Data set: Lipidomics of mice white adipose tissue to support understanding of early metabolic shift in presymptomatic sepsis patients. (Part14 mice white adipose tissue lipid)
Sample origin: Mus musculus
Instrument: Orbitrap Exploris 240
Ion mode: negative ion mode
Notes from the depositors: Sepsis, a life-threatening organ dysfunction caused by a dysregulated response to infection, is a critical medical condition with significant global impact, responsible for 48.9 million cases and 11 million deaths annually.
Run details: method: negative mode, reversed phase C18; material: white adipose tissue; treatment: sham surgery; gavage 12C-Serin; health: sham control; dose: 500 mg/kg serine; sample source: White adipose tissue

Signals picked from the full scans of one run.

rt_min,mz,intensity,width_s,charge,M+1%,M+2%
8.05,623.979,8.1e4,7,2,112,-
8.07,1076.103,1.5e5,12,-,-,-
8.07,1075.105,1.2e5,10,-,-,-
8.07,1073.061,1.2e5,10,-,-,-
8.07,259.934,7.1e4,20,-,-,-
8.07,290.934,5.8e4,7,-,-,-
8.08,1056.094,2.6e5,10,-,-,-
8.08,1064.128,1.5e5,9,-,-,-
8.08,1034.157,1.0e5,7,-,-,-
8.08,1041.195,8.2e4,5,-,-,-
8.08,1036.605,7.5e4,3,-,-,-
8.08,310.870,6.8e4,17,-,-,-
8.09,1066.067,4.3e5,10,-,-,-
8.09,1065.209,2.2e5,10,1,88,-
8.09,1038.082,1.6e5,9,-,-,-
8.09,995.199,1.6e5,9,1,56,-
8.09,1078.105,1.3e5,14,1,88,77
8.09,201.071,1.1e5,11,-,-,-
8.09,389.095,7.8e4,8,-,-,-
8.09,1005.154,7.7e4,4,-,-,-
8.09,486.882,6.1e4,6,-,-,-
8.10,1029.098,2.2e5,11,-,-,-
8.10,1089.184,1.7e5,8,-,-,-
8.10,995.126,1.3e5,8,-,-,-
8.10,997.122,1.3e5,8,-,-,-
8.10,1064.218,1.3e5,7,-,-,-
8.10,462.116,1.1e5,9,-,-,-
8.10,1073.177,1.0e5,10,-,-,-
8.10,619.787,9.6e4,10,-,-,-
8.10,310.858,6.6e4,6,-,-,-
8.11,387.097,4.5e5,6,-,-,-
8.11,1020.222,4.2e5,8,-,-,-
8.11,1092.104,4.2e5,10,1,65,45
8.11,1019.221,4.1e5,9,-,-,-
8.11,1090.104,3.7e5,9,1,80,-
8.11,297.047,3.6e5,7,1,24,17
8.11,979.229,3.4e5,7,1,53,31
8.11,1057.096,2.6e5,10,1,54,50
8.11,1053.096,2.4e5,10,1,88,-
8.11,241.057,2.4e5,7,-,-,-
